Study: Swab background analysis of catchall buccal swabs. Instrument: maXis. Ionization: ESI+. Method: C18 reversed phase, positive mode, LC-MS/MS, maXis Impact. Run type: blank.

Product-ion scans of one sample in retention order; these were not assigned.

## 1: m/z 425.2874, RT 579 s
425.288 <100.0>
172.096 <11.2>
98.107 <8.6>
79.055 <8.5>
179.144 <8.3>
105.071 <7.3>
163.018 <7.3>
213.083 <6.6>
362.238 <6.6>
382.221 <6.5>
223.237 <6.4>
366.214 <6.4>
359.172 <5.9>
95.084 <5.8>
151.142 <5.8>
170.081 <5.7>
327.175 <5.7>
138.088 <5.4>

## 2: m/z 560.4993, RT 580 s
560.498 <100.0>
558.446 <29.6>
101.071 <27.8>
557.436 <26.3>
114.092 <14.8>
219.177 <14.1>
103.077 <10.7>
115.098 <10.7>
124.087 <10.6>
331.135 <10.6>
356.798 <10.1>
193.119 <9.8>
299.230 <9.8>
558.243 <9.8>
315.147 <9.3>
184.074 <9.1>
164.930 <8.9>
82.064 <8.8>

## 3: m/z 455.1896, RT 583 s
455.187 <100.0>
154.934 <8.8>
101.060 <7.8>
172.100 <7.1>
124.085 <6.8>
216.124 <6.5>
268.109 <6.5>
166.127 <6.4>
271.164 <6.2>
202.107 <6.1>
306.172 <6.0>
97.062 <5.9>
184.892 <5.9>
251.166 <5.9>
121.102 <5.8>
206.046 <5.8>
294.138 <5.8>
138.102 <5.5>

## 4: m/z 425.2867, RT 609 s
425.285 <100.0>
254.102 <20.4>
172.096 <16.3>
327.074 <8.6>
305.109 <8.2>
210.098 <8.1>
157.107 <7.6>
151.110 <7.2>
257.112 <7.0>
335.123 <7.0>
284.293 <6.9>
336.150 <6.6>
423.270 <6.6>
137.062 <6.2>
259.089 <6.2>
167.036 <6.1>
255.114 <5.9>
172.123 <5.8>

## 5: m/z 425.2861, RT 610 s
425.285 <100.0>
89.060 <10.7>
172.098 <10.5>
173.106 <9.4>
149.066 <8.9>
423.354 <8.4>
186.112 <8.1>
254.097 <7.8>
333.125 <7.4>
244.164 <7.3>
317.204 <7.1>
240.102 <6.8>
153.101 <6.6>
187.116 <6.5>
218.098 <6.5>
315.221 <6.5>
423.190 <6.4>
124.083 <6.0>

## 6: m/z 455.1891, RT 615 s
455.187 <100.0>
172.094 <6.4>
126.102 <6.1>
309.231 <5.3>
317.162 <5.2>
383.158 <5.0>
201.077 <4.9>
278.108 <4.9>
155.071 <4.7>
165.132 <4.6>
453.303 <4.6>
139.071 <4.3>
251.109 <4.2>
394.152 <4.2>
254.121 <4.1>
315.189 <4.1>
254.099 <4.0>
397.225 <4.0>

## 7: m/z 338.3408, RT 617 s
109.100 <100.0>
135.116 <74.6>
107.086 <72.0>
112.089 <66.9>
81.071 <66.1>
200.203 <64.4>
121.107 <61.0>
95.086 <55.9>
140.079 <55.1>
106.087 <51.7>
295.162 <51.7>
228.237 <50.8>
80.050 <50.0>
88.078 <50.0>
142.129 <49.1>
212.109 <46.6>
187.097 <45.8>
284.288 <44.9>

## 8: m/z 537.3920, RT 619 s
522.521 <100.0>
284.294 <85.7>
537.393 <83.0>
256.264 <57.8>
266.284 <45.2>
175.016 <39.4>
535.322 <29.6>
302.307 <19.7>
523.524 <19.2>
95.088 <15.0>
254.291 <13.1>
504.515 <12.6>
109.098 <12.1>
108.967 <10.9>
194.964 <10.4>
133.088 <9.8>
523.076 <9.6>
228.102 <9.3>

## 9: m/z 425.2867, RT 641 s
425.287 <100.0>
318.136 <12.3>
223.109 <11.8>
167.079 <11.4>
171.016 <10.6>
254.103 <10.2>
264.105 <10.0>
183.064 <9.6>
171.133 <9.4>
343.189 <9.1>
301.218 <8.9>
308.166 <8.9>
423.178 <8.9>
364.038 <8.7>
173.131 <8.5>
255.097 <8.5>
288.148 <8.5>
357.192 <8.5>

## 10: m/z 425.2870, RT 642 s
425.286 <100.0>
172.096 <11.0>
159.085 <7.2>
177.062 <7.1>
184.072 <6.4>
214.121 <6.1>
231.061 <5.9>
156.102 <5.8>
189.002 <5.8>
307.068 <5.3>
187.113 <5.1>
343.167 <5.1>
355.155 <5.1>
287.251 <5.0>
297.133 <5.0>
423.352 <5.0>
284.166 <4.9>
423.419 <4.8>

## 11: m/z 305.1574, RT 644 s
305.159 <100.0>
303.139 <20.4>
303.180 <12.5>
203.092 <9.8>
229.871 <9.3>
200.988 <8.4>
127.053 <8.2>
236.924 <8.2>
91.054 <8.1>
120.975 <8.1>
182.084 <7.7>
207.158 <7.7>
200.148 <7.6>
235.976 <7.6>
160.084 <7.2>
202.133 <7.2>
219.130 <7.2>
263.149 <7.2>

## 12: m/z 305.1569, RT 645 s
305.156 <100.0>
303.149 <16.6>
248.119 <10.8>
202.874 <9.9>
101.059 <9.1>
281.114 <8.6>
164.040 <8.3>
234.985 <8.3>
270.081 <8.0>
184.979 <7.9>
225.113 <7.7>
209.152 <7.6>
147.085 <7.4>
215.887 <7.4>
170.084 <7.1>
242.097 <7.1>
251.920 <7.1>
263.115 <7.1>

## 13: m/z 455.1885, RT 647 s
455.189 <100.0>
452.259 <15.0>
231.046 <8.0>
453.205 <7.8>
225.122 <7.1>
198.999 <7.0>
175.010 <6.9>
453.276 <6.9>
212.092 <6.5>
302.120 <6.4>
201.116 <6.1>
261.074 <6.1>
145.019 <5.9>
411.259 <5.9>
173.087 <5.8>
158.078 <5.4>
273.095 <5.3>
242.106 <5.1>

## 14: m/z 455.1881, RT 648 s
455.189 <100.0>
201.113 <8.3>
101.075 <7.6>
186.977 <6.8>
256.115 <5.9>
411.199 <5.9>
262.141 <5.4>
367.090 <5.1>
333.186 <4.7>
239.053 <4.6>
325.039 <4.6>
440.267 <4.6>
453.400 <4.6>
247.090 <4.5>
285.054 <4.3>
289.191 <4.2>
391.134 <4.2>
275.126 <4.1>

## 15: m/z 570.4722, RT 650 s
124.087 <100.0>
282.315 <10.8>
186.117 <10.5>
123.094 <9.3>
340.165 <8.7>
82.992 <8.3>
420.373 <7.9>
125.089 <7.7>
256.096 <7.6>
568.392 <7.6>
215.128 <7.0>
367.022 <6.9>
124.061 <6.7>
416.274 <6.7>
226.080 <6.5>
123.948 <6.2>
294.084 <5.9>
435.109 <5.9>

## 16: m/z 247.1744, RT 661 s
124.091 <100.0>
148.092 <22.3>
125.093 <10.8>
107.063 <10.4>
165.118 <7.5>
189.119 <3.5>
149.093 <2.4>
83.063 <1.5>
162.996 <1.0>

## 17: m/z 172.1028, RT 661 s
87.047 <100.0>
112.078 <41.8>
88.054 <21.2>
132.086 <17.5>
156.084 <17.5>
170.109 <14.1>
158.107 <12.2>
86.065 <11.2>
114.086 <11.2>
155.065 <10.7>
51.078 <10.2>
113.084 <9.9>
97.080 <9.8>
110.058 <9.8>
130.092 <9.6>
131.079 <9.4>
157.078 <9.1>
133.082 <8.4>
